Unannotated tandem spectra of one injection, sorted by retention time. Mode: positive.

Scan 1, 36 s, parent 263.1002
    (80.9485 | 97)
    (82.9455 | 910)
    (84.0817 | 43)
    (142.9386 | 406)
    (149.0962 | 66)
    (164.0739 | 89)
    (164.9206 | 999)
    (165.0010 | 152)
    (166.9982 | 68)
    (203.0528 | 76)
    (216.9023 | 40)
    (248.0777 | 55)
    (248.0906 | 40)
    (263.1031 | 591)

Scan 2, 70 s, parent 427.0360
    (110.0717 | 55)
    (187.1077 | 42)
    (195.0884 | 58)
    (197.0556 | 38)
    (212.0552 | 36)
    (223.0720 | 30)
    (223.1073 | 34)
    (244.0811 | 31)
    (269.1131 | 559)
    (271.1287 | 269)
    (285.1079 | 37)
    (299.1238 | 73)
    (300.1318 | 31)
    (427.0362 | 999)

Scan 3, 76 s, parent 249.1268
    (84.0450 | 63)
    (84.0814 | 93)
    (86.0970 | 147)
    (104.0533 | 277)
    (110.0716 | 97)
    (129.1023 | 61)
    (133.0319 | 200)
    (150.0584 | 999)
    (155.1179 | 104)
    (156.0766 | 62)
    (187.1233 | 56)
    (203.1213 | 68)
    (231.1142 | 94)
    (249.1248 | 599)

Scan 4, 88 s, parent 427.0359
    (197.0556 | 38)
    (212.0552 | 38)
    (213.0871 | 33)
    (223.0717 | 36)
    (223.1072 | 29)
    (239.1020 | 28)
    (241.1181 | 32)
    (244.0816 | 29)
    (253.1180 | 28)
    (269.1131 | 594)
    (271.1287 | 282)
    (285.1081 | 44)
    (299.1236 | 74)
    (427.0361 | 999)

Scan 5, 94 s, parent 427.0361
    (197.0557 | 43)
    (212.0553 | 42)
    (213.0870 | 29)
    (223.1072 | 30)
    (239.1025 | 31)
    (241.1180 | 32)
    (244.0816 | 34)
    (253.1179 | 30)
    (269.1132 | 596)
    (271.1288 | 272)
    (285.1079 | 43)
    (299.1238 | 76)
    (300.1314 | 31)
    (427.0363 | 999)

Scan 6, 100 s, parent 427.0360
    (197.0556 | 40)
    (212.0553 | 40)
    (223.0716 | 32)
    (223.1073 | 31)
    (239.1024 | 28)
    (241.1179 | 35)
    (244.0814 | 28)
    (253.1182 | 30)
    (269.1131 | 559)
    (271.1287 | 267)
    (285.1079 | 40)
    (299.1238 | 73)
    (300.1316 | 29)
    (427.0362 | 999)

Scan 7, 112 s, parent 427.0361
    (197.0555 | 42)
    (212.0551 | 40)
    (223.0716 | 36)
    (223.1071 | 33)
    (239.1025 | 32)
    (241.1181 | 34)
    (244.0815 | 33)
    (253.1181 | 31)
    (269.1130 | 604)
    (271.1286 | 291)
    (285.1079 | 45)
    (299.1236 | 82)
    (300.1313 | 31)
    (427.0360 | 999)

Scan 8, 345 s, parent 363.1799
    (83.0862 | 121)
    (107.0859 | 120)
    (149.0598 | 129)
    (151.0755 | 110)
    (191.0703 | 473)
    (219.1011 | 132)
    (259.1325 | 156)
    (261.1486 | 235)
    (285.1489 | 154)
    (287.1277 | 258)
    (303.1590 | 999)
    (327.1589 | 123)
    (345.1696 | 773)
    (363.1782 | 633)

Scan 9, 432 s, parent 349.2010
    (81.0706 | 223)
    (93.0705 | 281)
    (95.0497 | 214)
    (95.0861 | 226)
    (107.0859 | 234)
    (109.0653 | 258)
    (119.0858 | 243)
    (121.1014 | 241)
    (145.1014 | 213)
    (285.1487 | 221)
    (303.1592 | 228)
    (331.1534 | 257)
    (331.1908 | 296)
    (349.1990 | 999)

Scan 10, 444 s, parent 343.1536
    (91.0547 | 114)
    (109.0289 | 150)
    (173.0960 | 121)
    (189.0547 | 108)
    (217.0860 | 305)
    (231.1014 | 109)
    (259.0963 | 252)
    (279.1375 | 140)
    (283.1331 | 113)
    (285.1123 | 382)
    (297.1485 | 123)
    (301.1434 | 111)
    (325.1439 | 174)
    (343.1523 | 999)

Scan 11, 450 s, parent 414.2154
    (81.0704 | 15)
    (84.0563 | 14)
    (93.0705 | 19)
    (137.0960 | 15)
    (163.1119 | 29)
    (165.0550 | 21)
    (180.1491 | 16)
    (181.1223 | 126)
    (316.2384 | 52)
    (334.2481 | 26)
    (360.2281 | 104)
    (378.2388 | 999)
    (379.1307 | 63)
    (414.2141 | 210)

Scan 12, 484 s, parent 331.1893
    (81.0705 | 119)
    (93.0704 | 93)
    (95.0860 | 110)
    (105.0703 | 102)
    (107.0860 | 140)
    (109.0652 | 86)
    (119.0859 | 97)
    (121.1015 | 83)
    (125.0963 | 121)
    (135.0806 | 86)
    (145.1014 | 84)
    (161.0961 | 111)
    (313.1797 | 193)
    (331.1889 | 999)

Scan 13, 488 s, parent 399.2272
    (93.0703 | 15)
    (95.0860 | 14)
    (105.0703 | 14)
    (109.0653 | 13)
    (121.1014 | 14)
    (131.0859 | 14)
    (137.0964 | 14)
    (281.1746 | 17)
    (285.1477 | 20)
    (303.1593 | 17)
    (363.2507 | 648)
    (381.1467 | 128)
    (381.2033 | 29)
    (399.2213 | 999)

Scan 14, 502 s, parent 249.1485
    (91.0548 | 287)
    (105.0703 | 373)
    (119.0858 | 999)
    (123.0807 | 321)
    (131.0856 | 220)
    (145.1012 | 226)
    (147.0805 | 318)
    (165.0910 | 637)
    (171.1168 | 423)
    (173.0961 | 261)
    (189.1274 | 502)
    (213.1274 | 284)
    (231.1380 | 368)
    (249.1473 | 628)

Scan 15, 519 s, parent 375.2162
    (79.0548 | 163)
    (81.0705 | 181)
    (91.0547 | 183)
    (93.0704 | 210)
    (95.0860 | 135)
    (105.0703 | 172)
    (107.0859 | 124)
    (109.0651 | 198)
    (117.0701 | 132)
    (119.0858 | 162)
    (131.0856 | 141)
    (143.0856 | 135)
    (357.2061 | 136)
    (375.2147 | 999)

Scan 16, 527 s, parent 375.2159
    (79.0549 | 139)
    (81.0705 | 192)
    (91.0548 | 160)
    (93.0704 | 158)
    (95.0496 | 114)
    (105.0703 | 133)
    (109.0652 | 166)
    (117.0703 | 127)
    (119.0859 | 132)
    (129.0701 | 131)
    (131.0857 | 128)
    (133.1013 | 113)
    (145.1013 | 116)
    (375.2150 | 999)

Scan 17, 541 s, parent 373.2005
    (79.0550 | 265)
    (81.0705 | 283)
    (91.0548 | 263)
    (93.0704 | 277)
    (95.0861 | 212)
    (105.0703 | 260)
    (107.0495 | 205)
    (109.0651 | 215)
    (119.0858 | 223)
    (131.0858 | 240)
    (135.0806 | 281)
    (145.1014 | 240)
    (163.0753 | 217)
    (373.1990 | 999)

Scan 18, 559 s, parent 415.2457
    (79.0549 | 34)
    (81.0705 | 45)
    (91.0548 | 33)
    (93.0704 | 47)
    (95.0861 | 40)
    (105.0701 | 37)
    (107.0859 | 36)
    (119.0861 | 37)
    (121.1014 | 33)
    (131.0857 | 34)
    (133.1012 | 39)
    (353.2075 | 33)
    (379.1892 | 52)
    (415.2517 | 999)

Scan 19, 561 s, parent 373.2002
    (79.0549 | 226)
    (81.0705 | 363)
    (91.0547 | 309)
    (93.0704 | 307)
    (95.0860 | 297)
    (105.0703 | 270)
    (107.0496 | 227)
    (107.0859 | 184)
    (109.0651 | 252)
    (119.0857 | 235)
    (129.0700 | 217)
    (131.0857 | 244)
    (133.1013 | 202)
    (373.1981 | 999)

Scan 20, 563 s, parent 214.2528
    (102.0012 | 999)
    (214.2527 | 483)

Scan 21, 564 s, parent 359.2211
    (79.0549 | 160)
    (81.0705 | 139)
    (91.0548 | 206)
    (93.0704 | 188)
    (105.0703 | 187)
    (107.0859 | 135)
    (117.0701 | 158)
    (119.0857 | 152)
    (129.0701 | 137)
    (131.0856 | 193)
    (143.0857 | 131)
    (145.1013 | 140)
    (341.2111 | 142)
    (359.2201 | 999)

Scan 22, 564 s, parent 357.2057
    (79.0549 | 173)
    (81.0705 | 146)
    (91.0547 | 203)
    (93.0704 | 192)
    (105.0703 | 208)
    (117.0701 | 182)
    (119.0857 | 151)
    (129.0701 | 169)
    (131.0856 | 187)
    (133.1013 | 135)
    (143.0856 | 145)
    (157.1013 | 174)
    (339.1955 | 149)
    (357.2045 | 999)

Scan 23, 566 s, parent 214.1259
    (102.0012 | 999)
    (214.1259 | 491)

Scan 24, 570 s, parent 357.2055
    (79.0548 | 106)
    (81.0705 | 114)
    (91.0546 | 125)
    (93.0704 | 111)
    (105.0703 | 130)
    (117.0701 | 121)
    (119.0857 | 122)
    (129.0700 | 129)
    (131.0856 | 153)
    (143.0855 | 113)
    (145.1011 | 97)
    (169.1011 | 98)
    (339.1949 | 116)
    (357.2041 | 999)

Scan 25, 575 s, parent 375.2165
    (79.0549 | 325)
    (81.0705 | 370)
    (91.0548 | 415)
    (93.0704 | 385)
    (105.0703 | 322)
    (107.0495 | 265)
    (109.0652 | 305)
    (117.0702 | 384)
    (119.0858 | 338)
    (129.0701 | 266)
    (131.0857 | 390)
    (143.0856 | 248)
    (145.1012 | 269)
    (375.2141 | 999)

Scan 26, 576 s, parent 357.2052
    (79.0549 | 114)
    (81.0705 | 110)
    (91.0547 | 117)
    (93.0704 | 111)
    (95.0860 | 93)
    (105.0702 | 105)
    (117.0701 | 112)
    (119.0858 | 90)
    (129.0700 | 95)
    (131.0856 | 130)
    (143.0856 | 95)
    (233.1145 | 164)
    (339.1945 | 90)
    (357.2033 | 999)

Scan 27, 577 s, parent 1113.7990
    (79.0550 | 85)
    (84.0451 | 153)
    (84.0815 | 104)
    (86.0970 | 112)
    (91.0546 | 108)
    (93.0703 | 74)
    (105.0708 | 76)
    (117.0699 | 87)
    (151.0003 | 72)
    (555.3473 | 77)
    (610.4203 | 72)
    (632.6169 | 82)
    (648.0773 | 76)
    (1113.7999 | 999)

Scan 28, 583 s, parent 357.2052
    (79.0549 | 126)
    (81.0705 | 145)
    (91.0548 | 136)
    (93.0704 | 136)
    (105.0703 | 146)
    (109.0652 | 100)
    (117.0701 | 98)
    (119.0858 | 111)
    (129.0701 | 110)
    (131.0857 | 132)
    (145.1012 | 106)
    (193.0832 | 129)
    (339.1956 | 147)
    (357.2029 | 999)

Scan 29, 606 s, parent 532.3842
    (86.0969 | 39)
    (104.1074 | 999)
    (132.1020 | 199)
    (532.3846 | 836)

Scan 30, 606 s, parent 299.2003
    (81.0706 | 486)
    (91.0547 | 545)
    (95.0861 | 650)
    (105.0703 | 561)
    (117.0703 | 701)
    (119.0859 | 599)
    (129.0700 | 654)
    (131.0858 | 610)
    (133.1013 | 631)
    (143.0856 | 999)
    (157.1013 | 657)
    (171.1168 | 563)
    (197.1327 | 617)
    (281.1908 | 825)

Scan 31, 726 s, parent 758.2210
    (91.0579 | 326)
    (149.0449 | 228)
    (167.0555 | 310)
    (221.0843 | 115)
    (225.0429 | 191)
    (239.0949 | 245)
    (281.0509 | 169)
    (285.0095 | 99)
    (299.0616 | 999)
    (344.9766 | 155)
    (355.0700 | 149)
    (359.0284 | 378)
    (415.0367 | 143)
    (429.0890 | 141)

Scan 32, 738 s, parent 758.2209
    (91.0579 | 354)
    (149.0450 | 262)
    (167.0555 | 312)
    (221.0843 | 126)
    (225.0429 | 217)
    (239.0950 | 245)
    (281.0509 | 156)
    (285.0099 | 101)
    (299.0617 | 999)
    (344.9768 | 193)
    (355.0701 | 113)
    (359.0285 | 393)
    (415.0370 | 117)
    (429.0890 | 95)

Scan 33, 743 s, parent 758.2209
    (91.0579 | 385)
    (149.0449 | 265)
    (167.0555 | 364)
    (221.0844 | 129)
    (225.0428 | 231)
    (239.0947 | 268)
    (281.0510 | 158)
    (285.0091 | 113)
    (299.0616 | 999)
    (344.9767 | 183)
    (355.0699 | 135)
    (359.0283 | 380)
    (415.0370 | 151)
    (429.0888 | 118)

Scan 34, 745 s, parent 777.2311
    (91.0579 | 999)
    (167.0554 | 254)
    (223.0633 | 339)
    (225.0429 | 323)
    (285.0095 | 677)
    (286.0099 | 339)
    (299.0614 | 832)
    (300.0622 | 596)
    (355.0698 | 800)
    (356.0706 | 655)
    (359.0286 | 513)
    (360.0287 | 431)
    (497.3086 | 611)
    (521.3117 | 239)

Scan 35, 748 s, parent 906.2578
    (91.0579 | 823)
    (149.0455 | 433)
    (167.0554 | 496)
    (221.0843 | 441)
    (225.0431 | 429)
    (239.0954 | 702)
    (281.0517 | 156)
    (285.0094 | 412)
    (299.0612 | 861)
    (344.9764 | 148)
    (355.0704 | 803)
    (359.0285 | 999)
    (373.0774 | 137)
    (429.0898 | 620)

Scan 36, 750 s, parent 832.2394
    (91.0579 | 545)
    (149.0452 | 217)
    (167.0553 | 307)
    (221.0840 | 229)
    (225.0433 | 245)
    (239.0950 | 520)
    (281.0516 | 122)
    (285.0097 | 404)
    (299.0619 | 919)
    (344.9760 | 170)
    (355.0700 | 999)
    (359.0286 | 276)
    (373.0797 | 137)
    (415.0366 | 144)

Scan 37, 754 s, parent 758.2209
    (91.0579 | 304)
    (149.0449 | 233)
    (167.0555 | 283)
    (221.0847 | 104)
    (225.0427 | 189)
    (239.0950 | 242)
    (281.0509 | 141)
    (285.0095 | 95)
    (299.0617 | 999)
    (344.9761 | 168)
    (355.0704 | 99)
    (359.0283 | 368)
    (415.0375 | 118)
    (429.0887 | 105)

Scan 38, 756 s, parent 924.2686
    (91.0579 | 708)
    (167.0557 | 214)
    (223.0635 | 145)
    (225.0437 | 173)
    (268.9777 | 158)
    (281.0508 | 102)
    (285.0095 | 562)
    (299.0617 | 662)
    (303.0200 | 110)
    (355.0697 | 999)
    (359.0282 | 753)
    (371.1043 | 170)
    (373.0819 | 125)
    (429.0882 | 270)

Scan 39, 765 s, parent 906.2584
    (91.0579 | 834)
    (149.0450 | 317)
    (167.0554 | 421)
    (221.0849 | 340)
    (225.0424 | 553)
    (239.0949 | 830)
    (268.9787 | 170)
    (285.0093 | 396)
    (299.0615 | 896)
    (342.9963 | 125)
    (355.0698 | 913)
    (359.0285 | 999)
    (418.9941 | 190)
    (429.0880 | 755)

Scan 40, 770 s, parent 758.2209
    (91.0579 | 320)
    (149.0449 | 238)
    (167.0555 | 293)
    (221.0845 | 115)
    (225.0429 | 222)
    (239.0950 | 226)
    (281.0505 | 160)
    (285.0095 | 99)
    (299.0616 | 999)
    (344.9764 | 190)
    (355.0700 | 144)
    (359.0282 | 384)
    (415.0369 | 144)
    (429.0891 | 136)

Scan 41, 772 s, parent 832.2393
    (91.0579 | 561)
    (149.0450 | 208)
    (167.0556 | 299)
    (221.0844 | 229)
    (225.0430 | 264)
    (239.0949 | 534)
    (281.0511 | 131)
    (285.0095 | 395)
    (299.0619 | 916)
    (344.9768 | 156)
    (355.0699 | 999)
    (359.0286 | 295)
    (373.0810 | 118)
    (415.0369 | 120)

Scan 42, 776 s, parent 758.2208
    (91.0580 | 340)
    (149.0450 | 216)
    (167.0556 | 299)
    (221.0841 | 107)
    (225.0432 | 200)
    (239.0950 | 231)
    (281.0512 | 182)
    (285.0100 | 97)
    (299.0617 | 999)
    (344.9769 | 178)
    (355.0699 | 138)
    (359.0287 | 390)
    (415.0367 | 98)
    (429.0884 | 104)

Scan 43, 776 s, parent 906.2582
    (91.0579 | 877)
    (149.0449 | 419)
    (167.0554 | 502)
    (221.0840 | 317)
    (225.0429 | 553)
    (239.0949 | 783)
    (281.0498 | 197)
    (285.0101 | 362)
    (299.0615 | 999)
    (341.0196 | 133)
    (344.9759 | 146)
    (355.0697 | 964)
    (359.0287 | 938)
    (429.0885 | 649)

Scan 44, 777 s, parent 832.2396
    (91.0579 | 685)
    (149.0448 | 245)
    (167.0555 | 361)
    (221.0840 | 234)
    (225.0426 | 269)
    (239.0947 | 567)
    (281.0506 | 138)
    (285.0097 | 409)
    (299.0617 | 936)
    (344.9759 | 146)
    (355.0698 | 999)
    (359.0287 | 279)
    (373.0807 | 129)
    (415.0360 | 125)

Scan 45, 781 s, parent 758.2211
    (91.0579 | 347)
    (149.0451 | 196)
    (167.0555 | 299)
    (221.0843 | 137)
    (225.0428 | 188)
    (239.0951 | 237)
    (281.0508 | 150)
    (285.0105 | 106)
    (299.0617 | 999)
    (344.9762 | 184)
    (355.0705 | 126)
    (359.0283 | 387)
    (415.0357 | 132)
    (429.0903 | 111)

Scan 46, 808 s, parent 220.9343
    (90.9772 | 999)
    (105.0708 | 39)
    (119.0857 | 50)
    (133.1019 | 38)
    (135.0809 | 35)
    (137.1081 | 58)
    (161.0967 | 105)
    (161.1083 | 89)
    (163.0754 | 75)
    (165.0544 | 41)
    (175.1122 | 49)
    (179.1071 | 71)
    (179.1205 | 76)
    (203.1054 | 70)

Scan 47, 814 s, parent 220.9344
    (90.9772 | 999)
    (119.0858 | 49)
    (133.1013 | 41)
    (137.0955 | 44)
    (137.1067 | 58)
    (147.1171 | 39)
    (161.0952 | 115)
    (161.1071 | 74)
    (163.0752 | 63)
    (165.0551 | 59)
    (175.1117 | 55)
    (179.1044 | 64)
    (179.1176 | 51)
    (203.1059 | 71)

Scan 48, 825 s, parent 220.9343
    (90.9772 | 999)
    (93.0707 | 39)
    (105.0701 | 41)
    (119.0863 | 40)
    (133.1014 | 48)
    (137.1081 | 47)
    (161.0966 | 116)
    (161.1082 | 88)
    (163.0754 | 67)
    (165.0547 | 43)
    (175.1120 | 70)
    (179.1068 | 74)
    (179.1202 | 92)
    (203.1066 | 83)

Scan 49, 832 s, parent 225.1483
    (85.0290 | 999)
    (99.0445 | 430)
    (107.0860 | 360)
    (109.1016 | 821)
    (119.0857 | 429)
    (121.1012 | 478)
    (123.0806 | 375)
    (123.1171 | 992)
    (143.0256 | 330)
    (147.1169 | 335)
    (149.0962 | 451)
    (189.1273 | 566)
    (207.1379 | 757)
    (225.1471 | 693)

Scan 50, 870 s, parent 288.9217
    (81.0706 | 45)
    (90.9772 | 999)
    (93.0704 | 43)
    (131.0858 | 41)
    (133.1013 | 43)
    (145.1014 | 47)
    (147.1168 | 40)
    (173.1328 | 39)
    (176.0917 | 38)
    (215.1792 | 98)
    (220.9345 | 367)
    (237.9087 | 129)
    (257.1890 | 43)
    (271.1669 | 70)

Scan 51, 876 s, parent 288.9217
    (86.0969 | 48)
    (90.9772 | 999)
    (95.0859 | 44)
    (107.0860 | 48)
    (109.1013 | 45)
    (119.0862 | 61)
    (121.1015 | 43)
    (131.0860 | 46)
    (133.1015 | 47)
    (145.1015 | 42)
    (215.1796 | 78)
    (220.9347 | 380)
    (237.9083 | 107)
    (271.1687 | 50)

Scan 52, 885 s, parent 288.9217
    (81.0705 | 56)
    (90.9772 | 999)
    (93.0706 | 40)
    (95.0861 | 37)
    (105.0702 | 35)
    (119.0860 | 49)
    (133.1014 | 47)
    (159.1171 | 36)
    (215.1792 | 97)
    (220.9345 | 376)
    (237.9087 | 80)
    (242.9069 | 36)
    (257.1891 | 53)
    (271.1702 | 68)

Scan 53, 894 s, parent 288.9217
    (90.9772 | 999)
    (91.0547 | 36)
    (93.0707 | 45)
    (105.0704 | 48)
    (107.0861 | 37)
    (109.1016 | 37)
    (133.1014 | 49)
    (145.1013 | 50)
    (147.1171 | 37)
    (215.1796 | 81)
    (220.9346 | 386)
    (237.9088 | 87)
    (257.1902 | 56)
    (271.1680 | 68)

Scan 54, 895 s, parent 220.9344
    (90.9772 | 999)
    (105.0704 | 47)
    (119.0857 | 48)
    (133.1015 | 53)
    (137.1081 | 47)
    (147.0805 | 45)
    (161.0968 | 126)
    (161.1083 | 63)
    (163.0750 | 66)
    (165.0555 | 42)
    (175.1118 | 75)
    (179.1046 | 87)
    (179.1211 | 58)
    (203.1066 | 85)

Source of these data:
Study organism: Lingulodinium
Acquired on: Q Exactive
Preparation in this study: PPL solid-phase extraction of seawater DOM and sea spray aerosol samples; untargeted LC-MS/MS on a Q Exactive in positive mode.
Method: positive mode
Material: seawater dissolved organic matter (PPL extracted)
Setting: coastal pier, red tide bloom
Dataset: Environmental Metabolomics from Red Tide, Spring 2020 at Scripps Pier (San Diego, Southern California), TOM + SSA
